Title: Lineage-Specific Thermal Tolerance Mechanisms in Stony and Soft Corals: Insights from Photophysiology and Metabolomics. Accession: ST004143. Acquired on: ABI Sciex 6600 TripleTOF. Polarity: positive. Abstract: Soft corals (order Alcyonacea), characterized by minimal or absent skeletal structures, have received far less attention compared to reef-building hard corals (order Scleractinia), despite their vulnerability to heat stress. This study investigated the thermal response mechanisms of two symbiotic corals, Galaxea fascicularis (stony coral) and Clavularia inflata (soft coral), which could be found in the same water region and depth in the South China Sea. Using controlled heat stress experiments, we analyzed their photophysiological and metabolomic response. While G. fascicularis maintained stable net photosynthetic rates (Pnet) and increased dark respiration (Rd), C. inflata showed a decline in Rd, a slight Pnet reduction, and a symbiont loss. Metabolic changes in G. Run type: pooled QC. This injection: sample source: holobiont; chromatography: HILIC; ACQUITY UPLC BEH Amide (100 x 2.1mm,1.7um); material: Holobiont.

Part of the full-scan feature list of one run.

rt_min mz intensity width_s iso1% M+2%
2.01 584.413 1.6e7 8 34 -
2.03 204.087 1.6e8 9 9 1
2.03 570.398 9.9e7 5 34 7
2.03 548.416 5.5e7 5 31 7
2.03 186.076 4.7e7 9 8 -
2.03 84.044 4.0e7 9 5 -
2.03 126.055 3.9e7 9 - -
2.03 154.053 2.2e7 6 7 -
2.04 138.055 6.1e7 3 7 -
2.04 144.066 1.6e7 9 - -
2.05 136.087 1.7e7 19 - -
2.11 828.611 1.7e7 16 50 12
2.13 361.245 5.1e7 11 21 -
2.17 939.547 2.6e7 3 84 41
2.18 833.573 2.2e7 3 55 -
2.19 312.362 4.7e7 3 22 -
2.22 284.331 2.6e7 3 20 -
2.23 443.233 8.5e7 3 31 5
2.25 256.300 4.5e7 3 18 -
2.25 664.551 1.9e7 11 44 -
2.28 878.568 4.0e7 3 51 18
2.28 230.102 2.7e7 50 - -
2.29 228.268 3.1e7 3 19 -
2.30 872.602 3.7e8 3 59 19
2.30 500.395 2.0e7 5 32 -
2.30 96.956 1.6e7 3 - -
2.33 496.363 1.9e7 4 30 -
2.33 792.590 1.7e7 5 57 -
2.35 796.621 6.4e8 5 51 14
2.35 292.181 9.3e7 3 19 -
2.35 794.605 4.6e7 6 59 -
2.35 88.514 2.9e7 5 - -
2.35 818.603 2.7e7 5 41 -
2.36 782.606 1.5e8 5 49 12
2.36 810.598 5.0e7 7 45 -
2.37 806.568 4.1e7 5 52 -
2.37 808.582 3.6e7 6 49 -
2.37 820.571 2.8e7 3 52 -
2.38 768.589 2.0e8 5 49 18
2.38 88.956 4.9e7 3 - -
2.38 766.574 2.1e7 7 - -
2.39 800.603 1.2e9 4 53 15
2.39 782.567 7.5e7 6 54 -
2.39 89.068 2.9e7 4 - -
2.40 742.574 4.7e7 5 40 -
2.40 740.559 1.9e7 5 49 -
2.40 780.552 1.8e7 7 50 -
2.41 744.588 3.8e7 7 45 -
2.43 786.599 1.3e8 5 48 -
2.43 784.581 6.9e7 5 52 -
2.43 184.073 4.4e7 11 - -
2.43 774.595 2.8e7 5 47 46
2.43 772.578 2.8e7 5 49 -
2.45 760.584 3.1e8 5 47 12
2.45 758.568 2.7e8 4 46 -
2.45 756.553 5.3e7 4 45 -
2.46 746.567 1.9e7 4 47 31
2.46 454.364 1.6e7 3 24 -
2.47 274.274 2.0e8 3 17 -
2.47 812.616 3.3e7 5 50 -
2.47 732.553 2.2e7 4 44 -
2.49 252.109 2.2e7 5 - -
2.49 842.589 1.8e7 3 54 -
2.50 704.582 7.8e7 5 48 -
2.50 732.614 2.8e7 7 46 -
2.50 730.599 2.6e7 8 52 -
2.50 776.582 1.7e7 4 54 -
2.51 828.611 3.3e7 6 58 15
2.51 718.598 1.7e7 5 44 -
2.53 692.582 5.9e7 5 44 -
2.53 702.567 4.8e7 7 45 -
2.53 716.582 3.1e7 7 46 -
2.53 706.597 3.1e7 7 44 -
2.53 230.248 2.7e7 3 - -
2.54 694.597 5.4e7 6 41 -
2.54 690.566 2.1e7 6 42 -
2.55 678.566 8.1e7 5 45 -
2.55 664.551 5.7e7 5 44 -
2.55 710.629 2.7e7 9 45 11
2.56 666.567 1.0e8 6 45 -
2.56 680.582 8.2e7 5 49 -
2.56 696.613 6.3e7 5 48 13
2.56 708.613 2.6e7 7 45 -
2.56 676.551 2.2e7 7 49 -
2.57 682.597 2.1e8 4 44 11
2.57 726.566 2.5e7 3 56 -
2.57 648.520 1.6e7 5 45 -
2.58 668.582 2.3e8 6 46 11
2.58 650.535 6.6e7 5 47 -
2.58 636.521 3.6e7 4 39 -
2.58 104.107 1.7e7 4 - -
2.59 654.567 3.9e8 4 45 11
2.59 652.551 1.3e8 5 45 -
2.59 184.064 1.1e8 5 6 4
2.59 688.551 2.2e7 6 54 -
2.59 72.730 1.8e7 3 - -
2.60 640.551 2.8e8 5 44 11
2.60 196.064 1.7e8 6 6 4
2.60 612.520 9.0e7 7 42 9
2.60 624.520 8.4e7 5 40 -
2.60 165.051 4.6e7 13 - -
2.60 698.535 2.9e7 3 48 -
2.60 674.535 2.6e7 4 46 -
2.60 181.028 2.0e7 13 10 -
2.60 622.504 2.0e7 4 41 -
2.60 142.035 1.9e7 11 14 -
2.61 626.535 3.2e8 4 41 10
2.61 638.536 1.3e8 6 43 -
2.61 116.107 3.3e7 6 9 -
2.61 140.002 3.1e7 13 - -
2.62 282.191 1.7e9 3 14 2
2.62 287.146 5.0e7 3 14 -
2.62 303.120 3.9e7 3 14 -
2.62 296.207 3.8e7 3 16 -
2.65 633.451 4.3e7 5 47 -
2.65 974.583 4.0e7 4 57 -
2.65 393.224 3.7e7 3 17 -
2.65 359.258 2.8e7 4 26 -
2.65 979.539 2.4e7 4 52 -
2.65 331.227 2.3e7 5 23 -
2.65 748.608 2.2e7 5 56 30
2.66 333.242 6.8e7 5 24 -
2.66 635.467 5.9e7 4 43 13
2.66 976.598 5.3e7 3 60 24
2.66 981.553 3.2e7 4 56 24
2.66 598.504 2.8e7 4 37 11
2.66 696.577 2.2e7 6 44 -
2.66 722.592 1.7e7 6 52 -
2.67 720.577 3.2e7 5 46 -
2.67 948.568 2.6e7 4 57 -
2.67 694.562 2.0e7 5 50 -
2.68 401.155 1.2e8 3 18 3
2.68 609.451 5.6e7 4 43 -
2.68 950.583 4.3e7 4 52 -
2.68 607.436 3.3e7 4 42 -
2.68 955.538 2.8e7 4 56 -
2.68 611.466 2.1e7 5 42 -
2.68 953.523 1.7e7 4 65 -
2.75 136.062 1.2e8 5 6 -
2.76 212.059 1.3e8 6 6 5
2.77 521.330 3.7e7 3 34 5
2.79 343.307 3.2e7 3 18 -
2.82 428.374 2.1e7 3 29 5
2.83 137.046 3.5e7 2 - -
2.87 137.046 6.2e8 3 6 -
2.87 188.139 2.1e7 3 - -
2.89 400.342 3.2e7 3 27 -
2.90 644.452 2.2e8 3 41 10
2.90 546.379 1.7e7 3 35 -
2.96 347.145 2.5e7 5 17 3
2.98 383.145 2.0e7 15 - -
2.99 703.575 2.1e7 5 44 12
3.00 132.102 3.6e7 3 - -
3.02 562.374 3.1e9 4 36 8
3.02 665.267 2.4e7 19 35 9
3.02 578.369 1.8e7 4 46 10
3.02 679.282 1.6e7 20 34 -
3.04 518.405 1.8e7 3 33 -
3.05 536.358 2.2e7 3 32 -
3.08 333.129 7.1e7 3 15 2
3.10 466.329 6.5e7 3 25 4
3.11 490.374 2.5e8 3 29 5
3.11 568.340 2.2e7 3 35 -
3.14 524.371 2.5e7 3 29 5
3.14 594.364 2.0e7 6 35 9
3.16 316.248 1.8e7 3 20 -
3.18 177.066 1.6e7 39 9 -
3.19 520.340 2.2e7 3 27 -
3.20 510.392 2.3e8 3 30 5
3.20 496.340 5.8e7 4 27 6
3.21 578.369 1.7e7 5 38 8
3.23 496.376 3.4e7 3 26 5
3.26 396.358 1.0e8 5 26 3
3.26 482.361 2.8e7 3 27 5
3.29 208.133 2.2e7 4 13 -
3.34 182.140 2.9e7 3 9 -
3.34 239.187 2.8e7 3 12 -
3.37 140.002 2.6e7 16 - -
3.37 288.217 1.7e7 3 14 -
3.45 374.290 2.0e7 3 22 -
3.49 276.108 1.2e8 5 12 2
3.49 112.051 4.2e7 4 5 -
3.49 168.066 2.1e7 5 9 -
3.49 298.090 1.6e7 5 13 -
3.50 140.002 3.0e7 7 - -
3.50 142.035 1.6e7 7 - -
3.55 202.107 2.1e7 4 10 1
3.58 124.024 1.7e7 9 - -
3.60 142.035 1.6e7 7 - -
3.61 160.108 1.6e7 3 6 -
3.64 443.384 6.2e7 3 27 4
3.69 174.112 4.2e7 7 9 -
3.71 138.055 1.4e8 4 8 -
3.72 415.353 4.5e7 3 25 4
3.75 231.145 3.3e8 3 10 1
3.80 160.133 1.3e8 3 9 -
3.80 321.276 4.6e7 5 18 2
3.80 124.024 1.9e7 15 - -
3.80 180.149 1.7e7 5 11 -
3.83 383.145 1.6e7 20 - -
3.87 174.112 1.6e9 4 9 -
3.87 193.089 8.5e7 4 9 5
3.87 131.070 4.6e7 4 8 -
3.87 196.094 2.9e7 4 8 -
3.87 347.217 2.5e7 3 17 -
3.87 142.086 1.8e7 4 8 -
3.88 157.108 2.0e7 3 7 -
3.89 382.379 6.2e7 9 25 4
3.91 124.024 2.2e7 10 - -
3.99 198.079 3.7e8 3 6 4
3.99 168.069 6.4e7 3 6 5
3.99 220.061 3.0e7 4 5 5
3.99 417.134 2.8e7 3 14 8
3.99 395.152 2.3e7 3 13 -
3.99 614.206 2.0e7 3 22 -
4.01 217.129 2.0e8 3 9 1
4.01 158.081 8.1e7 5 8 -
4.01 246.170 2.3e7 7 13 -
4.07 170.140 7.0e8 4 8 -
4.07 143.129 2.4e8 4 6 -
4.07 84.081 7.5e7 4 6 -
4.18 174.112 3.8e8 4 9 -
4.22 124.024 2.6e7 13 - -
4.23 118.123 2.8e7 4 8 -
4.26 124.024 2.9e7 7 - -
4.26 104.107 1.7e7 5 5 -
4.26 259.129 1.7e7 3 13 -
4.29 232.154 3.3e8 3 12 1
4.30 142.086 2.2e7 5 8 -
4.31 160.097 9.5e8 4 8 1
4.33 187.155 1.6e7 3 - -
4.39 158.118 2.1e9 5 9 -
4.39 315.228 3.0e7 3 18 -
4.39 180.099 2.8e7 4 10 -
4.45 162.076 6.9e7 5 7 1
4.49 144.102 1.3e9 3 - -
4.49 132.102 8.3e7 4 6 -
4.52 287.196 1.6e8 3 15 2
4.52 145.105 1.1e8 5 2 1
4.52 166.084 6.5e7 4 9 -
4.52 309.178 5.3e7 3 16 -
4.52 261.181 3.4e7 3 13 -
4.52 283.163 1.6e7 3 15 -
4.53 118.086 2.9e8 4 6 -
4.58 165.051 8.3e7 30 3 16
4.58 140.002 6.6e7 30 5 1
4.58 142.035 3.6e7 31 - -
4.58 181.028 3.4e7 29 8 -
4.58 124.024 3.4e7 26 4 -
4.61 116.107 2.5e7 5 7 -
4.62 104.107 1.1e9 5 0 -
4.62 218.139 4.0e7 3 10 1
4.64 105.110 6.2e7 11 2 -
4.64 121.032 3.2e7 4 4 4
4.64 285.144 1.8e7 5 17 -
4.65 104.107 1.0e9 3 0 -
4.74 138.055 4.1e7 4 8 -
4.79 162.076 1.5e8 7 7 1
4.82 88.076 3.0e7 3 - -
4.85 182.079 1.2e8 14 7 -
4.85 243.170 2.8e7 3 11 -
4.86 263.196 2.4e7 7 17 -
4.87 338.160 1.6e7 5 47 -
4.88 160.097 7.4e9 11 8 1
4.88 319.186 1.2e9 5 15 2
4.88 88.076 5.1e7 5 5 -
4.88 330.171 2.9e7 4 40 -
4.88 250.626 2.1e7 4 28 -
4.88 478.276 1.8e7 3 29 -
4.90 161.094 2.6e7 10 - -
4.90 258.615 1.6e7 4 22 -
4.91 174.112 6.5e7 7 8 -
4.93 341.168 2.1e8 11 15 -
4.94 114.091 2.1e7 8 - -
4.95 160.104 2.9e7 13 - -
4.96 332.229 3.9e7 5 20 -
4.98 173.140 1.8e8 5 7 -
4.98 229.155 2.1e7 5 14 -
4.99 157.097 3.9e7 4 7 -
4.99 198.053 2.9e7 14 8 8
5.00 100.076 7.1e7 3 6 -
5.02 146.081 6.6e8 8 7 1
5.02 172.097 1.7e7 3 - -
5.03 241.154 8.9e7 4 13 -
5.03 162.112 5.3e7 4 7 -
5.03 82.065 2.7e7 3 6 -
5.04 204.123 4.1e8 3 10 1
5.04 160.089 1.7e7 7 - -
5.06 243.170 9.2e8 4 13 1
5.06 100.076 6.3e7 5 - -
5.06 197.165 1.6e7 3 14 -
5.09 176.128 5.3e7 4 7 -
5.09 303.155 3.4e7 4 15 -
5.12 160.107 1.4e8 5 17 -
5.13 289.176 2.5e7 3 15 -
5.17 174.124 5.9e9 5 8 -
5.17 175.121 6.1e7 5 4 -
5.22 217.155 4.7e7 4 13 -
5.23 174.113 1.1e8 3 8 -
5.25 162.076 7.6e8 7 7 1
5.26 143.082 2.1e7 6 6 -
5.27 239.139 3.2e7 4 13 -
5.29 162.112 1.9e9 3 8 1
5.29 185.092 1.4e9 4 9 1
5.29 248.149 2.9e7 4 13 -
5.29 125.071 1.6e7 3 - -
5.30 144.102 5.1e7 4 7 -
5.34 82.065 1.0e8 7 5 -
5.34 128.071 7.0e7 9 7 -
5.34 335.106 3.3e7 4 25 14
5.34 313.124 3.2e7 4 23 15
5.34 458.198 3.1e7 3 30 16
5.34 182.079 2.5e7 5 12 -
5.35 146.081 1.7e9 9 7 1
5.35 100.076 3.2e8 7 6 -
5.35 277.089 2.8e8 4 10 2
5.35 228.171 6.3e7 5 12 -
5.35 293.063 2.9e7 5 10 6
5.35 201.160 2.5e7 5 11 -
5.35 156.102 1.9e7 5 12 -
5.37 184.058 2.7e7 13 6 -
5.40 236.149 3.6e8 4 11 1
5.40 200.103 4.9e7 5 9 4
5.40 258.131 4.6e7 4 11 -
5.43 214.130 2.8e7 5 9 -
5.49 176.128 2.4e9 4 9 1
5.49 275.160 5.4e7 4 13 -
5.49 146.118 5.1e7 4 10 -
5.50 228.171 1.7e8 4 12 1
5.51 160.108 3.5e7 3 5 -
5.53 159.076 2.9e7 11 8 -
5.54 104.107 2.2e7 16 - -
5.56 187.108 5.1e7 6 9 2
5.59 303.155 1.7e9 4 14 2
5.60 156.102 1.1e8 3 10 -
5.64 192.123 2.3e8 5 9 1
5.65 203.139 5.1e7 4 9 -
5.65 218.150 2.6e7 3 10 -
5.65 200.032 1.8e7 13 7 8
5.65 256.106 1.7e7 3 10 8
5.67 155.082 5.7e7 4 8 -
5.68 176.875 4.7e7 9 1 24
5.70 132.077 1.7e8 3 4 1
5.71 198.149 6.4e7 5 11 -
5.71 204.134 2.6e7 28 - -
5.71 198.053 1.7e7 13 - -
5.74 166.086 1.8e9 4 10 -
5.74 144.102 1.1e8 4 8 -
5.76 158.118 9.7e7 4 9 -
5.77 146.118 4.1e7 3 8 -
5.77 159.076 2.4e7 3 6 -
5.79 176.128 2.6e8 4 10 1
5.80 132.102 2.3e9 4 0 -
5.80 133.105 1.6e8 4 6 -
5.81 103.039 4.0e7 3 4 -
5.84 162.112 3.3e9 4 8 -
5.84 174.112 3.1e7 5 8 -
5.84 102.091 2.4e7 3 - -
5.85 152.071 2.1e8 3 9 -
5.85 188.092 2.3e7 3 - -
5.86 146.092 2.7e7 3 - -
5.86 233.149 1.8e7 3 - -
5.88 144.102 3.8e7 5 8 -
5.89 245.113 7.7e9 4 11 1
5.89 230.090 5.3e7 4 9 -
5.89 186.100 4.8e7 4 7 -
5.89 283.069 3.1e7 4 10 -
5.92 347.145 2.1e8 3 16 2
5.95 329.057 2.7e7 9 12 -
5.96 289.139 2.0e8 4 13 2
5.99 192.123 6.2e8 17 - -
5.99 180.102 4.2e8 4 11 -
5.99 162.076 1.5e8 11 7 -
5.99 146.081 7.8e7 9 6 -
6.00 100.076 2.0e7 9 - -
6.03 193.126 5.5e7 16 10 -
6.07 148.043 1.9e7 3 5 -
6.08 190.107 3.4e7 3 11 -
6.09 202.107 2.9e9 3 10 1
6.09 224.089 2.6e7 3 - -
6.10 236.149 4.3e8 4 11 1
6.14 104.992 1.2e8 3 - -
6.16 234.918 6.3e7 9 - -
6.16 486.839 3.3e7 9 - -
6.16 592.803 2.4e7 8 - -
6.17 764.739 2.9e7 7 - -
6.17 870.702 1.9e7 7 14 -
6.17 954.685 1.7e7 7 - -
6.18 422.885 4.5e7 7 7 2
6.18 692.855 1.8e7 5 11 -
6.18 568.842 1.6e7 7 16 7
6.19 146.118 1.2e9 6 8 -
6.19 128.954 4.5e8 7 1 1
6.19 268.998 2.3e8 5 7 1
6.19 104.992 1.5e8 4 2 -
6.19 292.959 1.3e8 5 6 2
6.19 186.995 1.2e8 6 5 1
6.19 316.921 9.6e7 7 5 2
6.19 226.988 9.1e7 6 5 1
6.19 250.949 7.5e7 7 4 1
